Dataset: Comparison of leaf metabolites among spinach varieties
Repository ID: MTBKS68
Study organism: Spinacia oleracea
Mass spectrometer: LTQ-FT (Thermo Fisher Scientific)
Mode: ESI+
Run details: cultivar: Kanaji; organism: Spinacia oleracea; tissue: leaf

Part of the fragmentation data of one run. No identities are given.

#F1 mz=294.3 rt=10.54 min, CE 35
strong (>30%): 249.1

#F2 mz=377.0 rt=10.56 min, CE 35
strong (>30%): 309.0 308.0

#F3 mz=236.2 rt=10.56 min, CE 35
strong (>30%): 86.3
medium (5-30%): 87.3

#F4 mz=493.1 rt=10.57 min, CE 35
strong (>30%): 183.2 362.0 475.2 361.3 402.9 317.2 245.1 331.2 413.9
medium (5-30%): 209.0 395.4 465.3 182.1 231.2 313.0 430.0 449.4 473.1 268.9 446.8 454.6 331.9

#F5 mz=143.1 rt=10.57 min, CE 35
strong (>30%): 125.2
medium (5-30%): 122.1 97.2 102.1
weak (<5%): 115.3

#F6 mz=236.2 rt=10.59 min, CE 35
strong (>30%): 86.3
medium (5-30%): 87.3

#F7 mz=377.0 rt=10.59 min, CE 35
strong (>30%): 308.9
medium (5-30%): 307.9

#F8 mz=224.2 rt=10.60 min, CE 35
strong (>30%): 183.1 207.1 178.2 206.2 165.2
medium (5-30%): 196.2 208.1 201.3 200.7 214.9 187.0 167.1 164.6 154.3 93.1 166.3 161.2 182.3 135.2 138.4
weak (<5%): 172.5 198.1

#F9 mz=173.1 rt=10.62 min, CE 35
strong (>30%): 155.2 127.1 145.1
medium (5-30%): 131.3 117.2 156.2 59.2 130.3 132.1 114.8 109.0 164.3 99.0 158.7 129.2 143.1
weak (<5%): 101.2 173.0 88.4 102.2 100.3 152.0

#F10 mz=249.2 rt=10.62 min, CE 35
strong (>30%): 173.2
medium (5-30%): 115.3 172.5 231.0 117.2 114.7 132.2
weak (<5%): 101.1 175.3

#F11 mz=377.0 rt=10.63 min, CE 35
strong (>30%): 309.0 308.1

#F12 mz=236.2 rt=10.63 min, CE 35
strong (>30%): 86.3
medium (5-30%): 87.3
weak (<5%): 166.3

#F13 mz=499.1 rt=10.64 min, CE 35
strong (>30%): 364.9
medium (5-30%): 453.0 337.0 276.9 370.0 481.1 367.1 217.0 319.0 457.1 301.0 401.2 313.1 317.9 400.6
weak (<5%): 369.2 304.9 336.2 245.0 333.1 449.1

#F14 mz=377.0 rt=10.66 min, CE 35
strong (>30%): 309.0 308.0

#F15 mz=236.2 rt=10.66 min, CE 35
strong (>30%): 86.3
medium (5-30%): 87.3

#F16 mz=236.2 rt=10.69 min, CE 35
strong (>30%): 86.3
medium (5-30%): 87.3

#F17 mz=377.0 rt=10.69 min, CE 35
strong (>30%): 309.0 308.0

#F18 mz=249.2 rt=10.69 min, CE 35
strong (>30%): 173.3 115.3
medium (5-30%): 172.6 117.2 231.1 132.3 114.5 189.1 101.2 175.2 193.1 203.2 86.2
weak (<5%): 159.0

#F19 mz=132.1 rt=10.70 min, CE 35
strong (>30%): 86.3

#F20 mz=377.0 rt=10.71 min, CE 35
strong (>30%): 309.1 308.0

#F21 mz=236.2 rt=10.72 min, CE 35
strong (>30%): 86.3
medium (5-30%): 87.3

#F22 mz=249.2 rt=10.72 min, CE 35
strong (>30%): 173.0
medium (5-30%): 115.2 231.1 117.2 174.9 132.2
weak (<5%): 193.1 101.2 189.2 114.5

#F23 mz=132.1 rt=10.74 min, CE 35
strong (>30%): 86.3

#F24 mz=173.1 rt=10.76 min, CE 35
strong (>30%): 155.2 145.3
medium (5-30%): 132.2 156.2 131.4 127.2 117.3 59.4 158.2 114.4 143.4 164.3 103.7 151.8 90.3 130.3 158.8 141.4 97.2 99.0
weak (<5%): 104.6 116.2

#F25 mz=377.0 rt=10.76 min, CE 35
strong (>30%): 309.0
medium (5-30%): 308.0

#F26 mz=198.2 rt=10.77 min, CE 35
strong (>30%): 83.3 97.3 180.2 107.3 69.3 81.3 95.3 121.3 93.2 181.2 114.3 111.3
medium (5-30%): 128.3 86.3 79.4 100.3 72.4 125.3 152.2 156.2 189.0 168.0

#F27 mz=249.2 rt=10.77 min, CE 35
strong (>30%): 173.1
medium (5-30%): 231.0 115.3 117.2 189.1 132.2 114.6 175.1 86.3 232.2 101.3 203.2 234.1
weak (<5%): 221.0 219.1 177.3

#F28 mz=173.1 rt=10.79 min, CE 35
strong (>30%): 155.1 145.3 127.2 156.2 132.1 131.3 165.0
medium (5-30%): 59.4 164.1 130.4 115.2 144.5 143.1 158.4 150.6 117.3 129.2 116.4 173.1 113.4 159.6 84.6

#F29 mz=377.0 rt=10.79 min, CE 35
strong (>30%): 309.0
medium (5-30%): 308.0

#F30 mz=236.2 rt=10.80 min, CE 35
strong (>30%): 86.3
medium (5-30%): 87.3

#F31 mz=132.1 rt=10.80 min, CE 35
strong (>30%): 86.3

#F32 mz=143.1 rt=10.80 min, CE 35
strong (>30%): 125.3
medium (5-30%): 102.2 97.3

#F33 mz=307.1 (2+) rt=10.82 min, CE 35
strong (>30%): 298.6 355.1 130.2 275.7 484.1 269.7 242.7
medium (5-30%): 409.1 538.0 299.2 356.1 381.0 485.1
weak (<5%): 235.0

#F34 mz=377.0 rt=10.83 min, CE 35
strong (>30%): 309.0 308.0

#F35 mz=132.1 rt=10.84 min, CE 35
strong (>30%): 86.3

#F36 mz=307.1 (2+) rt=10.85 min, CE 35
strong (>30%): 355.1 130.1 298.5 484.0 275.6 242.7 269.7
medium (5-30%): 538.2 409.1 299.3 485.1 380.9 356.2
weak (<5%): 289.2 231.1 260.7 276.2 466.3

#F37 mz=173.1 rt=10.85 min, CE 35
strong (>30%): 155.1 144.9 132.2 131.4
medium (5-30%): 164.2 127.2 117.2 130.4 156.2 59.2 158.5 128.3 77.3 114.4 150.2 143.1 143.7 141.2
weak (<5%): 79.3 113.2 101.1

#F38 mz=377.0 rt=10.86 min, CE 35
strong (>30%): 308.9
medium (5-30%): 308.0

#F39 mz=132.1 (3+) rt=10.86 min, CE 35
strong (>30%): 86.3

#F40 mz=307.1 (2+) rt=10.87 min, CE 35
strong (>30%): 355.1 298.6 130.2 484.1 275.6 269.7 242.7
medium (5-30%): 409.1 538.2 356.1 381.0
weak (<5%): 485.1 276.2

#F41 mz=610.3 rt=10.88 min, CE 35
strong (>30%): 398.2 449.3 397.2 448.2 578.4
medium (5-30%): 195.1 366.3 196.2 437.2 368.4 436.2 369.3 365.2
weak (<5%): 592.2 236.3 237.3 577.7 435.3 224.1 593.2 414.3

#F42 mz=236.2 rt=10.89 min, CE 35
strong (>30%): 86.3
medium (5-30%): 87.3
weak (<5%): 166.2

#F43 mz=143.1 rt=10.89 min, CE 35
strong (>30%): 125.1
medium (5-30%): 97.3 122.4 115.2
weak (<5%): 102.2 101.1

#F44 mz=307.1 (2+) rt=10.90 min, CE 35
strong (>30%): 355.1 130.2 298.6 484.1 275.6 269.6
medium (5-30%): 242.6 538.1 409.1 356.2 485.1 243.2 276.2
weak (<5%): 381.0 270.2 466.2

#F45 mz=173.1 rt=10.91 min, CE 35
strong (>30%): 155.1 145.2 164.2 156.1 132.1 127.2 117.3 59.4
medium (5-30%): 131.4 150.2 152.7 128.3 130.6 99.2 113.3 143.0 115.3 57.4 89.3 129.5 152.1 114.3

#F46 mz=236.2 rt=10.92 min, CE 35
strong (>30%): 86.3
medium (5-30%): 87.3

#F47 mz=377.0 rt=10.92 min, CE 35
strong (>30%): 309.0
medium (5-30%): 308.0

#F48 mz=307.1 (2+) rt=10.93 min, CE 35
strong (>30%): 355.1 130.2 298.5 484.1 275.7
medium (5-30%): 269.6 242.6 538.0 409.1 299.2 356.0 381.1 466.1
weak (<5%): 243.3 485.2 131.2

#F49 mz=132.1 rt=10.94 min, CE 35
strong (>30%): 86.3

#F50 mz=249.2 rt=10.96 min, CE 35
strong (>30%): 173.1
medium (5-30%): 115.4 132.2 231.1 189.2 117.3 114.7 203.2 193.2
weak (<5%): 175.3 221.2 234.1 101.1 174.4 86.3

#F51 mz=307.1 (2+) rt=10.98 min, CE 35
strong (>30%): 355.1 130.2 298.5 484.1 275.6 269.7
medium (5-30%): 242.6 538.1 409.1 381.0 299.1 485.1
weak (<5%): 356.2

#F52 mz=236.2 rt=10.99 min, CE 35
strong (>30%): 86.3
medium (5-30%): 87.3

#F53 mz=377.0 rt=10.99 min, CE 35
strong (>30%): 309.0 308.0

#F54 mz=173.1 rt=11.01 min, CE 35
strong (>30%): 155.2 145.2 164.2 132.2 127.2
medium (5-30%): 156.2 59.4 131.4 150.4 143.3 129.8 117.2 128.8 130.7 148.9 113.1 158.6
weak (<5%): 101.4 104.4 141.0 90.5 73.4

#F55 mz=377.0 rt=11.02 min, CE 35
strong (>30%): 309.0 308.0

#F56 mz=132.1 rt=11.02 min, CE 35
strong (>30%): 86.3

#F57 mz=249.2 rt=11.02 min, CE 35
strong (>30%): 173.2 172.6 231.2
medium (5-30%): 115.3 117.3 132.3 189.2 114.6 221.2 174.9 86.4 193.3 203.2 177.1 101.3 232.0
weak (<5%): 234.1 228.1 184.2 219.3 158.8

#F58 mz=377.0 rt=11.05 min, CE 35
strong (>30%): 309.0 308.0

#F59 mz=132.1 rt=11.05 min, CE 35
strong (>30%): 86.3

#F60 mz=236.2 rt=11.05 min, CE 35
strong (>30%): 86.3
medium (5-30%): 87.4

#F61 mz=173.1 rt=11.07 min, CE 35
strong (>30%): 155.1 132.1 164.2 145.2 156.1 127.1
medium (5-30%): 131.2 130.5 152.5 117.2 164.9 143.3 59.4 150.2 101.3 114.3 158.2 173.2 99.4 129.3 151.4 128.3

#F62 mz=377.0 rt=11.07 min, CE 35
strong (>30%): 309.0 308.0

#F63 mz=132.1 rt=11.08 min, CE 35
strong (>30%): 86.3
